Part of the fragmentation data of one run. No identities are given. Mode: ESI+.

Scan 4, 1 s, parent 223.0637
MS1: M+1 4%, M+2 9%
BEGIN PEAKS
60.0541 | 10.5
98.9759 | 14.8
184.1478 | 13.4
205.1334 | 14.9
223.0634 | 100.0
END PEAKS

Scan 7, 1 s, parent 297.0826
BEGIN PEAKS
57.0526 | 10.7
91.0581 | 17.7
175.1330 | 12.2
225.0429 | 11.9
243.2118 | 12.1
266.9994 | 14.2
281.0515 | 36.3
283.0300 | 100.0
END PEAKS

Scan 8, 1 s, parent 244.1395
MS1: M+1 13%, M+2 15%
BEGIN PEAKS
101.0090 | 7.9
119.0192 | 100.0
137.0295 | 57.3
142.0349 | 68.0
160.0453 | 33.8
161.0658 | 94.9
179.0762 | 80.4
184.0824 | 4.8
END PEAKS

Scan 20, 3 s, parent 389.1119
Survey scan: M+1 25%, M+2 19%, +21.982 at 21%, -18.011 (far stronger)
BEGIN PEAKS
52.2484 | 72.4
54.5951 | 73.3
55.7129 | 71.3
85.1425 | 100.0
95.2508 | 96.1
151.3452 | 88.2
202.6129 | 96.5
239.2663 | 93.7
336.1798 | 96.7
END PEAKS

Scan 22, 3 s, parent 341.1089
BEGIN PEAKS
79.0317 | 7.2
84.0927 | 7.6
84.9891 | 7.7
137.0441 | 7.9
299.0615 | 100.0
302.0601 | 10.6
END PEAKS

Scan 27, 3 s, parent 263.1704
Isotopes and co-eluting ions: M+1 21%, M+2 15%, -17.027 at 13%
BEGIN PEAKS
53.9876 | 7.3
73.8783 | 8.6
101.0089 | 10.9
104.9921 | 9.4
112.9309 | 9.8
119.0192 | 82.5
137.0294 | 53.9
161.0662 | 100.0
179.0766 | 70.6
END PEAKS

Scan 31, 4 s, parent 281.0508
BEGIN PEAKS
128.0788 | 82.7
165.8533 | 85.8
262.9450 | 100.0
270.3065 | 92.7
END PEAKS

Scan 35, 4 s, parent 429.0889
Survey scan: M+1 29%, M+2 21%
BEGIN PEAKS
91.0582 | 100.0
104.9364 | 62.3
132.9045 | 76.3
165.1270 | 73.7
200.0279 | 71.3
283.1183 | 79.9
341.7088 | 69.4
423.8637 | 74.0
END PEAKS

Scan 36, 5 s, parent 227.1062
BEGIN PEAKS
100.8865 | 8.6
121.0167 | 66.7
139.0270 | 26.0
144.0323 | 100.0
162.0428 | 46.8
163.0636 | 31.1
167.0561 | 20.2
180.8312 | 10.6
181.0743 | 39.3
204.0557 | 10.1
END PEAKS

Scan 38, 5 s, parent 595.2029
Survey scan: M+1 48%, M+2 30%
BEGIN PEAKS
55.9976 | 52.0
56.7691 | 48.4
59.0613 | 100.0
67.5423 | 50.4
92.1604 | 53.6
112.2865 | 45.5
387.5550 | 55.5
535.1591 | 54.0
END PEAKS

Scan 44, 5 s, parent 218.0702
BEGIN PEAKS
57.0765 | 30.8
61.9331 | 34.0
116.9856 | 100.0
134.9961 | 45.4
199.9742 | 43.3
END PEAKS

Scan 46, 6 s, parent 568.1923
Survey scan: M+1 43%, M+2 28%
BEGIN PEAKS
101.8820 | 100.0
132.8508 | 73.7
287.6843 | 88.4
410.7146 | 87.2
488.9018 | 98.5
498.6917 | 99.0
539.2486 | 98.6
END PEAKS

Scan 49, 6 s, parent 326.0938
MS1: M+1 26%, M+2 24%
BEGIN PEAKS
57.0417 | 17.3
90.9265 | 20.5
136.1296 | 21.8
204.1458 | 20.8
261.0308 | 100.0
END PEAKS

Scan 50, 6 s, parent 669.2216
BEGIN PEAKS
51.1860 | 83.1
53.5319 | 71.3
59.0613 | 100.0
64.7779 | 70.5
65.3528 | 73.7
86.3169 | 79.2
102.0175 | 87.7
104.2332 | 78.6
147.6051 | 86.7
408.4026 | 98.1
472.5986 | 96.3
END PEAKS

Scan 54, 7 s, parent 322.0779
BEGIN PEAKS
50.4964 | 24.2
54.3825 | 27.0
57.4182 | 26.6
58.6040 | 26.8
71.7230 | 27.7
75.2443 | 31.0
79.0745 | 31.6
113.4959 | 33.5
139.3613 | 34.6
299.0613 | 100.0
END PEAKS

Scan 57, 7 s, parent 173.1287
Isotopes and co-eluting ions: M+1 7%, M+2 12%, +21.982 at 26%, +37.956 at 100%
BEGIN PEAKS
76.0766 | 18.4
130.1227 | 22.1
146.1180 | 20.5
155.1177 | 45.3
173.1273 | 100.0
END PEAKS

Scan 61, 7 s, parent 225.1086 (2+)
BEGIN PEAKS
101.0090 | 5.5
119.0192 | 56.7
137.0295 | 38.6
142.0350 | 100.0
160.0455 | 45.4
161.0659 | 35.5
179.0765 | 27.7
227.0400 | 6.5
END PEAKS

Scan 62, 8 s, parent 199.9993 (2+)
BEGIN PEAKS
62.7291 | 4.6
65.4055 | 4.0
92.1543 | 4.7
98.9757 | 63.8
114.9830 | 10.4
116.9862 | 73.6
117.0403 | 5.2
132.9935 | 16.0
134.9965 | 100.0
135.0501 | 11.4
135.9568 | 7.9
153.0072 | 29.8
153.9672 | 12.4
158.0128 | 6.3
158.9725 | 8.8
176.9827 | 72.3
177.0623 | 5.6
END PEAKS

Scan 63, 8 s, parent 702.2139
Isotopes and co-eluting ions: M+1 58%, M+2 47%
BEGIN PEAKS
64.9675 | 70.3
75.8750 | 85.1
137.0989 | 76.0
207.2338 | 81.7
355.0687 | 98.3
635.4637 | 100.0
END PEAKS

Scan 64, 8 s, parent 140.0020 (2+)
BEGIN PEAKS
52.3606 | 6.6
55.3920 | 6.2
55.8407 | 5.5
56.9657 | 16.3
57.9356 | 7.1
62.4860 | 6.3
88.2746 | 7.3
98.9759 | 77.1
102.7476 | 6.3
116.9726 | 17.1
116.9863 | 100.0
117.0407 | 7.4
134.9964 | 96.3
135.0497 | 7.6
153.0073 | 18.2
155.8195 | 7.0
END PEAKS

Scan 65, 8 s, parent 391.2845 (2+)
BEGIN PEAKS
69.2353 | 21.8
84.5566 | 23.0
130.4683 | 19.4
145.4301 | 21.1
149.0234 | 100.0
327.4844 | 21.5
END PEAKS

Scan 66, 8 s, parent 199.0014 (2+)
BEGIN PEAKS
58.3788 | 10.4
69.2656 | 8.3
71.6084 | 8.8
75.8807 | 8.6
85.1693 | 8.2
96.6111 | 10.2
98.9758 | 22.4
116.9722 | 43.6
116.9864 | 27.3
131.9959 | 13.0
134.9965 | 21.6
135.0334 | 10.9
140.6021 | 10.2
175.9854 | 100.0
195.8341 | 10.1
END PEAKS

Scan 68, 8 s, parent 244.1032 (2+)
BEGIN PEAKS
101.0089 | 9.1
119.0192 | 100.0
137.0296 | 67.3
142.0350 | 65.7
160.0456 | 30.9
161.0416 | 5.8
161.0659 | 96.0
179.0764 | 93.2
184.0820 | 4.9
END PEAKS

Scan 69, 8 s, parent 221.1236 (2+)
BEGIN PEAKS
52.3151 | 34.3
60.9471 | 31.2
61.2668 | 36.5
68.8043 | 39.0
72.5772 | 41.5
82.4034 | 40.4
119.0190 | 100.0
125.6722 | 39.1
146.4683 | 45.4
161.0663 | 50.4
213.4411 | 39.3
END PEAKS

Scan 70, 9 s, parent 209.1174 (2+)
BEGIN PEAKS
107.0499 | 5.1
135.0805 | 27.3
149.0233 | 7.6
149.0449 | 11.5
158.3938 | 4.1
167.0554 | 100.0
222.7719 | 4.0
END PEAKS

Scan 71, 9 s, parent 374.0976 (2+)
BEGIN PEAKS
52.4377 | 37.2
56.8988 | 50.6
61.6520 | 46.0
68.8519 | 39.0
69.8618 | 42.4
76.3304 | 42.7
77.3439 | 45.7
81.4507 | 42.3
84.5404 | 46.1
89.7673 | 50.1
91.0581 | 100.0
93.0549 | 52.3
96.2397 | 47.5
137.5171 | 48.1
142.9639 | 56.9
190.1939 | 52.5
193.1446 | 50.7
241.0730 | 51.0
288.0062 | 69.5
358.0688 | 55.8
END PEAKS

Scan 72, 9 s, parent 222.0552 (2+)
BEGIN PEAKS
50.3991 | 7.0
52.7076 | 5.8
53.1260 | 6.0
53.6633 | 6.4
56.3336 | 7.2
80.3378 | 7.4
98.9759 | 96.5
102.9936 | 7.7
116.9862 | 100.0
134.9966 | 89.1
135.0322 | 7.9
140.0019 | 10.9
149.2171 | 7.8
153.0069 | 20.4
158.0125 | 52.6
176.0236 | 14.3
176.3588 | 7.5
216.9341 | 9.5
244.1044 | 7.9
END PEAKS

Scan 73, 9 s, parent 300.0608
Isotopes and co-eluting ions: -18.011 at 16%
BEGIN PEAKS
61.7472 | 46.4
96.4612 | 43.1
111.2308 | 48.0
189.2959 | 58.9
213.8107 | 55.2
296.3587 | 53.8
300.0624 | 100.0
END PEAKS

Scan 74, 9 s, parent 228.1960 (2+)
BEGIN PEAKS
52.9473 | 58.0
62.6683 | 80.7
65.8669 | 63.9
67.7679 | 76.4
82.4584 | 65.5
83.1666 | 72.3
95.0860 | 100.0
207.6778 | 77.6
END PEAKS

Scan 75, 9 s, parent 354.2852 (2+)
BEGIN PEAKS
54.8666 | 25.4
68.3095 | 26.8
91.9136 | 30.7
103.0758 | 100.0
110.7541 | 29.7
163.8407 | 36.4
186.3265 | 31.0
200.9247 | 29.6
262.0652 | 38.5
END PEAKS

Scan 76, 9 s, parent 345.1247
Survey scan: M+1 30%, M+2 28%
BEGIN PEAKS
51.3516 | 37.1
59.4767 | 39.9
67.2521 | 37.0
68.8242 | 34.9
72.8685 | 36.8
122.1562 | 44.5
201.8321 | 45.0
261.0306 | 100.0
END PEAKS

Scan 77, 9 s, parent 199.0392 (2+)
BEGIN PEAKS
56.8460 | 15.6
60.4139 | 16.1
72.8857 | 16.8
94.9982 | 16.6
98.9758 | 34.1
114.2112 | 17.8
115.4890 | 16.8
116.9721 | 67.8
125.8783 | 19.3
134.9969 | 47.4
152.4454 | 19.4
153.0074 | 24.9
175.9853 | 100.0
END PEAKS

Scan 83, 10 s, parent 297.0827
BEGIN PEAKS
65.9628 | 13.1
80.9485 | 71.7
82.9457 | 25.5
91.0581 | 32.7
120.9874 | 22.3
132.9875 | 40.2
139.9619 | 17.8
162.9980 | 47.2
180.8937 | 17.3
181.0081 | 100.0
281.0521 | 33.2
283.0312 | 97.1
END PEAKS

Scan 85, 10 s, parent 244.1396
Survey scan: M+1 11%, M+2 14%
BEGIN PEAKS
203.0525 | 100.0
END PEAKS

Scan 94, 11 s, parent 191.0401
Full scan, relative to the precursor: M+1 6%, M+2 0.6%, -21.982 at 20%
BEGIN PEAKS
62.9826 | 2.7
167.0556 | 0.7
173.0298 | 14.0
191.0402 | 100.0
END PEAKS

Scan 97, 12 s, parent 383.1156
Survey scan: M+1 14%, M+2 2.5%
BEGIN PEAKS
203.0525 | 100.0
END PEAKS

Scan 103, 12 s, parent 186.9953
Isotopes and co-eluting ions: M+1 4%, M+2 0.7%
BEGIN PEAKS
104.9927 | 100.0
END PEAKS

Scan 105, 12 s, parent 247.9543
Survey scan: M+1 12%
BEGIN PEAKS
82.9455 | 100.0
104.9927 | 38.0
105.9960 | 30.4
END PEAKS

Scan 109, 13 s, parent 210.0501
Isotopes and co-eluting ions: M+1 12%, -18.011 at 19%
BEGIN PEAKS
74.0352 | 7.2
146.0181 | 8.9
169.0595 | 10.5
210.0504 | 100.0
END PEAKS

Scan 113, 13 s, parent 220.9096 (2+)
BEGIN PEAKS
80.9485 | 100.0
104.9927 | 8.7
END PEAKS

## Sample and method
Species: Homo sapiens
MS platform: Thermo Scientific Q Exactive Orbitrap
Time: run-in end (before transplantation)
Method: lipidomics positive mode
Material: cerebrospinal fluid
Clinical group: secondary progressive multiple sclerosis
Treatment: intracerebroventricular transplantation of allogeneic neural stem cells
Run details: time group: REND
Project: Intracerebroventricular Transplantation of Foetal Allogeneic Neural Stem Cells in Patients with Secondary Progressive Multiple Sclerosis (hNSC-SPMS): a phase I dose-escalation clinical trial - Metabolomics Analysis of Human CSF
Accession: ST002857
